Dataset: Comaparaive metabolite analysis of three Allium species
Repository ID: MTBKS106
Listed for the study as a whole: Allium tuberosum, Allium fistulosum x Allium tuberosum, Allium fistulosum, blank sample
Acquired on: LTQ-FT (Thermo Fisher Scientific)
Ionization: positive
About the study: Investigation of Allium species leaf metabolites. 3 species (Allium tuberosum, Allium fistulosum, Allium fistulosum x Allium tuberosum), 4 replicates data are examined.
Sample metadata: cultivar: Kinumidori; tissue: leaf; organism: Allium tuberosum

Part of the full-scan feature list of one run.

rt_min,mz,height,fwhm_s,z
21.64,477.106,2.5e4,10,-
21.64,523.218,2.4e4,10,-
21.67,224.012,8.7e4,6,-
21.67,427.042,4.1e4,41,-
21.70,949.264,9.4e4,10,1
21.70,249.206,4.7e4,58,-
21.70,309.191,2.1e4,15,-
21.74,386.015,6.6e4,22,-
21.74,964.161,4.7e4,8,-
21.74,420.150,3.2e4,8,-
21.74,810.436,3.2e4,28,-
21.77,224.012,9.2e4,10,-
21.77,418.135,7.4e4,14,-
21.77,142.098,4.9e4,24,-
21.77,383.098,3.9e4,13,-
21.77,1009.384,3.6e4,17,1
21.77,1010.970,2.7e4,29,2
21.77,266.223,2.2e4,16,-
21.80,978.839,5.9e4,6,-
21.80,496.054,5.0e4,13,-
21.80,435.259,5.0e4,15,-
21.83,977.504,1.3e5,8,3
21.83,190.071,3.4e4,38,-
21.83,306.999,3.3e4,13,-
21.86,382.114,5.8e4,13,-
21.86,795.294,5.7e4,11,-
21.86,849.214,4.2e4,11,-
21.86,812.321,3.5e4,13,-
21.89,843.297,1.2e5,9,1
21.89,1003.469,5.7e4,9,1
21.89,585.198,3.0e4,11,-
21.89,242.074,2.3e4,34,-
21.92,614.152,1.1e5,11,-
21.92,490.138,7.7e4,13,-
21.92,1007.509,4.7e4,19,2
21.99,647.246,5.5e4,7,-
22.02,637.216,5.2e4,7,-
22.02,488.307,4.5e4,16,-
22.02,492.244,3.5e4,11,-
22.02,554.318,3.1e4,7,-
22.02,610.266,2.0e4,18,-
22.05,457.207,6.3e4,7,-
22.05,333.104,5.9e4,64,-
22.05,537.283,5.7e4,9,-
22.05,965.394,3.4e4,11,-
22.05,376.032,2.4e4,41,-
22.07,713.230,1.1e5,9,-
22.07,339.108,5.5e4,7,-
22.07,282.101,5.1e4,62,-
22.07,988.473,4.5e4,9,2
22.07,223.064,3.6e4,83,-
22.07,208.082,3.2e4,18,-
22.07,540.948,2.7e4,20,-
22.11,576.079,5.9e4,11,-
22.11,525.234,4.7e4,11,-
22.13,224.012,8.7e4,16,-
22.13,871.893,2.7e4,18,-
22.16,453.233,1.4e5,16,1
22.16,477.234,9.0e4,11,-
22.16,386.015,7.3e4,34,1
22.19,337.041,1.2e5,16,1
22.19,373.222,1.1e5,22,1
22.22,354.068,6.6e4,11,-
22.22,810.902,4.9e4,31,-
22.22,945.317,2.3e4,13,-
22.25,470.260,3.4e4,18,-
22.25,872.893,3.0e4,9,-
22.25,818.413,2.2e4,13,-
22.25,419.191,2.1e4,13,-
22.28,436.218,3.5e4,9,-
22.28,359.743,2.3e4,11,-
22.28,473.111,2.1e4,13,-
22.28,269.809,2.0e4,9,-
22.31,224.012,1.2e5,22,-
22.31,306.999,3.5e4,23,-
22.31,401.181,2.4e4,11,-
22.31,198.185,2.2e4,20,-
22.31,302.020,1.9e4,30,-
22.34,241.075,1.4e5,9,1
22.34,142.098,5.0e4,31,-
22.34,461.166,4.6e4,41,-
22.34,359.749,2.0e4,11,-
22.38,427.042,4.5e4,53,-
22.38,451.218,2.6e4,11,-
22.41,518.242,1.1e5,7,-
22.41,395.192,9.7e4,13,-
22.41,435.259,4.5e4,13,-
22.41,208.082,3.9e4,18,-
22.41,469.354,3.9e4,45,-
22.41,142.098,3.8e4,9,-
22.41,475.218,3.6e4,16,-
22.41,556.112,2.2e4,9,-
22.43,521.333,6.3e4,9,-
22.43,587.307,4.4e4,11,-
22.43,181.122,2.1e4,12,-
22.46,1085.509,3.7e4,7,-
22.46,239.212,2.0e4,18,-
22.49,459.223,8.6e4,9,-
22.49,696.194,4.7e4,7,-
22.49,477.246,2.4e4,9,-
22.52,609.272,1.1e5,11,1
22.52,855.330,2.7e4,9,-
22.52,378.040,2.4e4,38,-
22.52,198.185,2.2e4,18,-
22.52,431.081,2.0e4,40,-
22.52,467.249,1.9e4,39,-
22.58,386.015,6.4e4,15,-
22.58,367.160,5.5e4,9,-
22.58,872.693,3.6e4,33,-
22.62,224.012,1.2e5,49,-
22.65,810.381,3.1e4,42,1
22.65,264.090,2.0e4,27,-
22.68,178.035,9.4e4,6,-
22.68,142.098,4.4e4,31,-
22.68,811.438,1.9e4,36,-
22.68,224.186,1.8e4,36,-
22.72,1108.051,7.9e4,6,-
22.72,475.163,2.5e4,12,-
22.79,273.011,7.9e4,10,-
22.79,465.233,7.0e4,10,-
22.79,491.970,4.1e4,8,-
22.79,522.017,4.1e4,14,-
22.79,178.037,3.6e4,12,-
22.79,810.936,3.1e4,56,-
22.82,137.009,5.2e4,10,-
22.82,178.034,2.0e4,40,-
22.85,492.244,1.0e5,11,-
22.85,477.233,5.3e4,9,-
22.85,563.140,4.0e4,15,-
22.88,611.190,7.6e4,9,-
22.91,436.218,1.0e5,15,-
22.91,514.138,8.4e4,7,-
22.91,459.229,2.8e4,19,-
22.94,519.318,6.7e4,15,-
22.94,386.015,4.5e4,15,-
22.94,521.259,3.3e4,15,-
22.98,432.095,8.0e4,9,-
22.98,609.291,7.9e4,11,-
22.98,337.041,3.6e4,9,-
22.98,599.292,2.7e4,9,-
22.98,376.031,2.1e4,42,-
23.01,395.191,5.6e4,9,-
23.01,223.064,3.4e4,29,-
23.01,810.377,2.9e4,59,-
23.01,459.212,2.0e4,15,-
23.10,810.434,4.2e4,47,-
23.10,401.974,3.5e4,35,-
23.13,273.011,6.4e4,13,-
23.13,137.009,6.3e4,9,-
23.13,493.063,4.7e4,22,-
23.13,491.970,4.2e4,11,-
23.13,1495.693,3.2e4,27,-
23.13,810.875,2.7e4,47,-
23.16,611.233,3.6e4,12,-
23.16,180.031,3.6e4,7,-
23.16,285.046,3.1e4,13,-
23.16,396.995,2.8e4,37,-
23.16,540.947,2.5e4,32,-
23.19,376.028,1.9e4,11,-
23.22,473.110,7.6e4,11,-
23.22,436.218,6.2e4,11,-
23.22,426.233,6.0e4,14,-
23.22,463.126,5.7e4,14,-
23.25,315.094,6.6e4,12,-
23.25,474.106,3.8e4,7,-
23.25,242.074,3.1e4,52,-
23.31,969.400,7.4e4,7,-
23.34,810.090,1.3e5,9,-
23.34,607.333,1.1e5,9,1
23.34,810.342,1.1e5,11,-
23.34,661.253,9.0e4,9,-
23.34,809.840,6.1e4,13,-
23.34,810.842,5.3e4,9,-
23.34,386.015,5.3e4,13,-
23.34,810.125,4.4e4,9,-
23.34,306.999,4.3e4,13,-
23.34,810.321,4.2e4,13,-
23.34,624.360,3.6e4,7,-
23.34,539.617,2.6e4,14,-
23.34,810.281,2.5e4,9,-
23.37,337.041,5.2e4,11,-
23.37,1079.474,3.9e4,11,3
23.40,208.082,4.1e4,40,-
23.40,359.751,2.3e4,16,-
23.40,1103.706,2.1e4,59,-
23.43,610.295,2.9e4,83,-
23.46,419.191,8.4e4,11,-
23.46,395.191,7.3e4,11,-
23.46,496.218,5.6e4,9,1
23.46,142.098,5.5e4,24,-
23.46,241.076,2.3e4,14,-
23.46,302.020,1.9e4,29,-
23.49,521.260,5.1e4,9,-
23.49,810.434,3.9e4,16,-
23.49,810.882,2.0e4,42,-
23.52,609.218,1.9e4,11,-
23.58,224.012,1.3e5,31,-
23.58,357.062,1.1e5,72,-
23.58,1133.138,4.7e4,7,-
23.58,872.493,3.1e4,20,-
23.61,481.265,4.3e4,41,-
23.64,872.292,3.2e4,13,-
23.67,1131.453,5.6e4,11,-
23.67,249.206,4.4e4,63,-
23.67,494.260,2.7e4,29,-
23.70,386.015,7.0e4,28,-
23.70,811.920,6.0e4,173,-
23.70,190.071,4.5e4,47,-
23.70,381.035,3.0e4,14,-
23.70,335.160,2.9e4,7,-
23.70,410.202,1.9e4,7,-
23.73,142.098,3.8e4,7,-
23.73,572.180,3.7e4,14,-
23.76,419.264,6.4e4,7,-
23.76,378.029,1.9e4,77,-
23.79,395.192,4.7e4,11,-
23.79,785.382,3.0e4,14,-
23.79,459.235,1.9e4,32,-
23.82,473.202,4.3e4,7,-
23.82,242.074,3.9e4,59,-
23.82,623.328,2.6e4,14,-
23.84,741.262,1.2e5,9,-
23.84,466.080,9.8e4,11,-
23.84,384.129,8.4e4,12,-
23.84,425.053,8.1e4,9,-
23.84,795.181,7.5e4,9,-
23.84,142.098,6.3e4,14,-
23.84,979.411,4.7e4,7,-
23.84,389.112,1.9e4,20,-
23.84,811.375,1.8e4,14,-
23.87,590.095,7.3e4,9,-
23.87,969.375,5.6e4,9,-
23.87,995.983,2.8e4,7,-
23.87,376.031,2.5e4,22,-
23.90,539.234,5.8e4,11,-
23.90,519.317,3.0e4,9,-
23.90,230.085,2.1e4,7,-
23.93,515.158,1.3e5,11,-
23.93,999.375,1.1e5,24,1
23.93,478.265,1.1e5,11,-
23.93,610.296,2.3e4,11,-
23.93,563.140,2.2e4,22,-
23.96,282.101,8.4e4,56,-
23.99,998.464,9.8e4,7,-
23.99,499.735,7.4e4,7,2
23.99,385.045,3.4e4,13,-
24.02,579.208,7.1e4,9,1
24.02,243.071,4.0e4,62,-
24.06,142.098,4.7e4,24,-
24.06,190.072,3.5e4,7,-
24.09,208.082,4.5e4,42,-
24.09,409.207,2.5e4,15,-
24.09,283.100,2.0e4,39,-
24.09,457.207,1.9e4,20,-
24.12,985.395,5.0e4,11,1
24.12,410.145,3.8e4,7,-
24.12,481.265,3.7e4,23,-
24.12,872.493,2.6e4,22,-
24.15,810.107,5.6e4,18,-
24.15,306.999,3.9e4,88,-
24.15,178.036,2.0e4,18,-
24.18,787.210,8.7e4,7,-
24.21,469.354,4.7e4,97,-
24.21,624.229,3.4e4,9,-
24.21,823.342,3.0e4,9,-
24.21,242.078,2.0e4,41,-
24.24,607.203,1.1e5,11,1
24.24,680.199,5.7e4,10,-
24.24,605.318,2.7e4,52,-
24.24,461.222,2.4e4,9,-
24.24,359.059,1.9e4,74,-
24.27,1040.533,2.9e4,12,2
24.30,975.390,2.7e4,10,-
24.30,610.296,2.3e4,18,-
24.30,376.031,2.0e4,46,-
24.33,443.228,3.0e4,14,-
24.33,378.040,2.9e4,41,-
24.36,603.482,2.8e4,39,-
24.39,224.012,1.3e5,7,-
24.39,333.104,6.9e4,131,-
24.41,599.227,8.8e4,7,-
24.41,445.244,6.9e4,9,-
24.41,473.202,3.0e4,7,-
24.41,810.885,2.5e4,40,-
24.41,460.034,1.8e4,59,-
24.45,463.254,7.3e4,9,-
24.45,810.608,5.0e4,30,-
24.45,427.042,4.4e4,140,-
24.45,243.071,4.3e4,19,-
24.45,470.358,2.1e4,41,-
24.47,142.098,4.8e4,33,-
24.47,610.275,3.6e4,95,-
24.47,520.276,2.0e4,18,-
24.47,811.107,1.9e4,19,-
24.50,381.035,2.2e4,11,-
24.53,823.341,2.4e4,14,-
24.56,386.015,8.5e4,57,-
24.56,809.856,3.6e4,35,-
24.56,537.150,1.9e4,45,-
24.59,315.093,1.2e5,45,-
24.59,872.693,2.6e4,10,-
24.62,419.192,1.9e4,7,-
24.65,1187.104,4.4e4,9,-
24.65,1186.904,3.3e4,7,-
24.65,1206.313,3.0e4,13,-
24.65,1187.306,2.5e4,14,-
24.65,378.040,2.2e4,25,-
24.68,224.012,1.2e5,14,-
24.71,599.227,1.0e5,9,-
24.71,593.151,9.6e4,18,1
24.71,445.244,6.2e4,11,-
24.71,208.082,5.1e4,25,-
24.71,625.343,4.1e4,14,-
24.71,872.092,2.4e4,44,-
24.71,872.493,2.4e4,16,-
24.71,387.015,2.3e4,44,-
24.71,1186.704,2.3e4,13,-
24.71,610.178,2.1e4,21,-
24.74,236.184,4.2e4,124,-
24.74,671.422,3.2e4,11,-
24.74,810.383,3.0e4,35,-
24.74,480.281,2.7e4,14,-
24.74,539.615,2.6e4,14,-
24.74,378.029,2.0e4,9,-
24.77,376.033,2.2e4,28,-
24.80,190.071,4.9e4,52,-
24.80,242.074,4.8e4,27,-
24.80,359.751,2.6e4,22,-
24.80,198.185,2.2e4,102,-
24.83,178.036,8.2e4,9,-
24.83,533.130,6.8e4,15,1
24.83,243.071,3.7e4,13,-
24.83,623.328,2.5e4,20,-
24.86,389.112,3.0e4,54,-
24.86,810.884,2.8e4,33,-
24.86,539.622,2.7e4,29,-
24.89,607.203,6.8e4,9,-
24.89,223.064,5.6e4,26,-
24.89,1113.443,5.2e4,7,1
24.89,358.061,2.0e4,43,-
24.92,559.184,1.1e5,9,-
24.92,505.265,9.7e4,9,-
24.92,522.291,7.7e4,7,-
24.98,603.314,2.4e4,43,-
25.01,243.071,4.6e4,27,-
25.01,1091.986,3.4e4,27,-
25.01,1172.420,3.0e4,12,-
25.01,872.292,2.5e4,29,-
25.01,563.158,2.0e4,18,-
25.05,527.119,6.2e4,15,-
25.05,563.149,4.9e4,19,-
25.05,208.082,4.1e4,18,-
25.05,663.065,3.6e4,8,-
25.05,782.101,2.9e4,12,-
25.05,590.100,2.8e4,12,-
25.08,545.129,7.1e4,16,-
25.08,699.113,6.9e4,17,1
25.08,350.060,4.8e4,15,-
25.08,1142.301,2.6e4,10,-
25.08,564.133,2.2e4,10,-
25.11,581.170,5.3e4,19,-
25.11,659.090,2.4e4,8,-
25.11,753.147,2.1e4,20,-
25.14,190.071,4.6e4,8,-
25.14,302.020,2.1e4,39,-
25.18,1272.003,4.1e4,14,2
25.18,1388.413,2.7e4,18,-
25.18,550.156,2.2e4,16,-
25.21,625.344,8.1e4,18,-
25.21,1271.750,3.0e4,16,2
25.24,623.328,2.8e4,21,-
25.28,357.062,1.2e5,65,-
25.28,249.206,4.7e4,104,-
25.28,378.040,2.5e4,14,-
25.28,495.280,2.0e4,12,-
25.28,1091.484,2.0e4,15,-
25.28,315.096,1.9e4,58,-
25.31,1296.512,2.6e4,16,-
25.31,1272.757,2.4e4,19,-
25.31,872.493,2.2e4,23,-
25.31,269.809,2.1e4,15,-
25.34,386.015,7.2e4,42,-
25.34,658.086,7.0e4,34,-
25.34,771.403,3.6e4,11,-
25.34,563.132,2.7e4,15,-
25.34,806.335,2.2e4,18,-
25.37,419.191,8.1e4,26,-
25.37,423.223,3.7e4,11,-
25.37,306.999,3.7e4,17,-
25.40,142.098,4.6e4,41,-
25.40,316.093,3.7e4,74,-
25.40,1070.833,3.5e4,11,-
25.40,539.620,3.3e4,11,-
25.40,539.604,2.5e4,18,-
25.40,1070.042,2.5e4,9,-
25.40,302.020,1.9e4,24,-
25.43,1069.766,8.0e4,7,3
25.43,810.902,6.2e4,197,-
25.43,514.138,6.0e4,13,-
25.43,454.114,5.4e4,9,-
